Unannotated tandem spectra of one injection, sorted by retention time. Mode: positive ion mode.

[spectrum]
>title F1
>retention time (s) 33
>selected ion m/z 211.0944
#m/z (Th)  Height
211.0938  100
167.0699  21
84.9599  11
193.0838  4

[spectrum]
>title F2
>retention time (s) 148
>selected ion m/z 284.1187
#m/z (Th)  Height
284.1187  100
266.1441  54
248.1331  3
60.0138  3

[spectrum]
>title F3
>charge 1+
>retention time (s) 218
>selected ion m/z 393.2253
#m/z (Th)  Height
393.2271  100
375.2155  5
99.0441  5
125.0964  5
123.0810  4
335.1832  4
93.0700  4
109.0648  4
129.0525  3
155.1071  3

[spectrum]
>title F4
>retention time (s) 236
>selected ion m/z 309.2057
#m/z (Th)  Height
309.2025  100
125.0961  48
127.1116  42
291.1951  40
205.1223  34
99.0440  33
71.0494  30
123.0802  29
109.0649  27
95.0854  25

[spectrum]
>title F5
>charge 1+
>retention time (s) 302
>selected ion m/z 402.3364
#m/z (Th)  Height
367.2993  100
402.3394  85
349.2888  55
113.0960  43
57.0340  29
95.0855  27
133.1011  23
109.1011  22
385.3102  22
161.1325  21

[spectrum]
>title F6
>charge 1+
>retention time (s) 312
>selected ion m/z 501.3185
#m/z (Th)  Height
501.3232  100
107.0856  17
125.0966  16
465.3007  16
95.0853  15
109.1015  12
149.0968  10
121.1011  10
175.1120  9
127.1122  9

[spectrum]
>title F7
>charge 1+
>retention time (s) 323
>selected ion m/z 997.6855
#m/z (Th)  Height
148.0038  100
528.3121  38
564.3340  15
546.3205  9
416.3516  3
578.2542  3
419.3867  3
196.0820  3
298.9489  2
85.9831  2

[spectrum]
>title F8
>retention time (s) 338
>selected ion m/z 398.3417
#m/z (Th)  Height
109.1012  100
381.3148  90
215.1795  87
147.1167  85
95.0855  84
135.1167  84
161.1324  79
81.0700  77
121.1011  77
107.0855  73

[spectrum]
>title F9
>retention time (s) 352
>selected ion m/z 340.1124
#m/z (Th)  Height
340.1132  100
322.2619  2
95.0857  2
71.0857  1
105.0334  1
276.2032  1
109.1010  1
81.0701  1
83.0855  1
149.0598  1

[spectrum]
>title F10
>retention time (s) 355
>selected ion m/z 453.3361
#m/z (Th)  Height
453.3423  100
435.3257  28
107.0856  19
95.0855  18
109.1012  17
81.0701  14
155.1432  14
93.0699  12
119.0855  11
299.2008  11

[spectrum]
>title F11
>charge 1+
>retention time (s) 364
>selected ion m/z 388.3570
#m/z (Th)  Height
353.3203  100
95.0856  41
189.1637  41
135.1168  40
163.1481  36
109.1012  36
113.0961  33
121.1012  33
81.0701  33
149.1324  32

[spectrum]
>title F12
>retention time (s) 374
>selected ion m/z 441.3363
#m/z (Th)  Height
441.3421  100
135.1169  38
107.0856  36
95.0856  31
109.1013  30
423.3288  28
97.1013  23
147.1170  22
81.0701  22
159.1171  21

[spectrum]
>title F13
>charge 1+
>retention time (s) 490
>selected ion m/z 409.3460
#m/z (Th)  Height
409.3494  100
95.0855  63
109.1015  41
201.1636  40
121.1012  39
81.0700  38
107.0854  36
151.0757  33
147.1164  32
69.0701  30

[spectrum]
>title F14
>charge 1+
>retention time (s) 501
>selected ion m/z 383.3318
#m/z (Th)  Height
383.3262  100
365.3193  39
81.0700  34
95.0855  30
159.1171  25
109.1013  23
69.0702  15
121.1012  15
145.1013  14
161.1324  14

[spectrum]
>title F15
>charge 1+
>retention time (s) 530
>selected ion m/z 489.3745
#m/z (Th)  Height
109.1013  100
81.0700  85
107.0853  73
121.1014  65
95.0855  56
135.1166  56
93.0701  54
133.1015  53
215.1792  53
97.1011  49

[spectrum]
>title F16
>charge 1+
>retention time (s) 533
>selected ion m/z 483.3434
#m/z (Th)  Height
483.3368  100
57.0704  18
97.1011  11
83.0857  8
189.1124  8
125.0959  8
109.1015  7
81.0696  7
123.0802  7
430.6957  7

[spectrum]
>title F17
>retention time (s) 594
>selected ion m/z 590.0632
#m/z (Th)  Height
590.0627  100
59.0497  15
305.1707  12
81.0310  9

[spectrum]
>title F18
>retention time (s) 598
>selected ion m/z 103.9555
#m/z (Th)  Height
62.9294  100
60.0812  7
65.8872  5

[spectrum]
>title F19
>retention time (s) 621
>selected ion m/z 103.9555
#m/z (Th)  Height
62.9295  100
92.8108  6
80.8069  6
87.8991  6
100.3692  5
87.6497  5
61.1380  5
75.3745  5
64.4100  5

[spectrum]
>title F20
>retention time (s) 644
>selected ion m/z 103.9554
#m/z (Th)  Height
62.9294  100
60.0812  4
79.9649  2

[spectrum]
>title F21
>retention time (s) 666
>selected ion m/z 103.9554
#m/z (Th)  Height
62.9294  100

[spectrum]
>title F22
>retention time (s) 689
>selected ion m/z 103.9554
#m/z (Th)  Height
62.9294  100
60.0811  4

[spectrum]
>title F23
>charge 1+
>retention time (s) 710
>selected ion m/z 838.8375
#m/z (Th)  Height
226.9513  100
158.9641  51
90.9766  38
362.9252  16
430.9135  11
783.6729  3
386.0784  3
699.5790  3
99.9552  3
734.7822  2

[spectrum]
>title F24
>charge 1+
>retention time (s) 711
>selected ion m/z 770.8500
#m/z (Th)  Height
226.9515  100
158.9639  46
90.9766  43
362.9272  14
226.9744  5
430.9176  4
688.1007  4
470.9763  4
395.2788  4
432.4829  4

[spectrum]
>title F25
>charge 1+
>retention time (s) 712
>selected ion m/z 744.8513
#m/z (Th)  Height
200.9521  100
64.9778  39
336.9261  22
90.9764  6
226.9520  6
321.0054  4
158.9645  4
514.1859  3
556.7597  3
227.1835  3

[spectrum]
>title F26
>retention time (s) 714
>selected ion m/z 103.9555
#m/z (Th)  Height
62.9294  100
60.0812  4
97.0076  3
58.0657  2

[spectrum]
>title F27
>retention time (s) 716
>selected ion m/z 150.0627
#m/z (Th)  Height
150.0632  100
67.9352  82
106.0368  69
140.9512  44
126.9719  42
144.9824  29
105.0335  19
146.9743  15
68.9430  9
128.9512  8

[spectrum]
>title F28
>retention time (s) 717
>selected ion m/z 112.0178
#m/z (Th)  Height
89.0019  100
98.0072  53
70.9420  51
88.9524  30
88.0043  11
106.9628  7
97.0095  6
71.9405  5
107.0124  3
79.9966  2

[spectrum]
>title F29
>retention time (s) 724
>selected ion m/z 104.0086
#m/z (Th)  Height
97.0076  100
62.9294  31
78.9972  16
99.0032  7
60.9869  6

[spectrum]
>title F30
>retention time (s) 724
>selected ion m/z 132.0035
#m/z (Th)  Height
72.9374  100
113.9637  63
122.0192  57
90.9477  57
90.9032  29
99.0032  28
88.0042  25
62.9294  25
121.9661  22
97.0092  16

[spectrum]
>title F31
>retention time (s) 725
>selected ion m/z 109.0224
#m/z (Th)  Height
67.9352  100
87.0041  32
86.0064  25
72.9374  7
85.9455  5
68.9430  5
90.9476  5
77.9989  4
103.9559  3
96.0092  3

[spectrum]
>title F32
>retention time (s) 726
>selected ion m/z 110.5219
#m/z (Th)  Height
87.0040  100
77.9989  14
88.0041  10
96.0092  7
72.9373  6
90.9476  5
97.0095  5
68.9353  4
108.9582  2
68.9430  2

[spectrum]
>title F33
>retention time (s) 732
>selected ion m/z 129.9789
#m/z (Th)  Height
87.0041  100
113.9636  26
88.9525  18
97.0075  17
70.9421  12
125.9608  11
107.9504  10
111.9682  8
96.0093  8
77.9990  8

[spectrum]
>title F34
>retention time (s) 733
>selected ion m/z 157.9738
#m/z (Th)  Height
125.0024  100
97.0076  46
106.9918  42
78.9972  10
116.9618  7
134.9718  6
111.9683  6
129.9791  5
75.9355  4
55.9348  4

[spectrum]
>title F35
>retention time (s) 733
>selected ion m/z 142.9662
#m/z (Th)  Height
120.0235  100
142.9669  44
97.0074  23
72.9373  22
114.9657  21
132.9764  17
118.9677  16
73.9379  12
90.9477  11
79.0180  11

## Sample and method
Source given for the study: environmental samples
MS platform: Q Exactive
Sample: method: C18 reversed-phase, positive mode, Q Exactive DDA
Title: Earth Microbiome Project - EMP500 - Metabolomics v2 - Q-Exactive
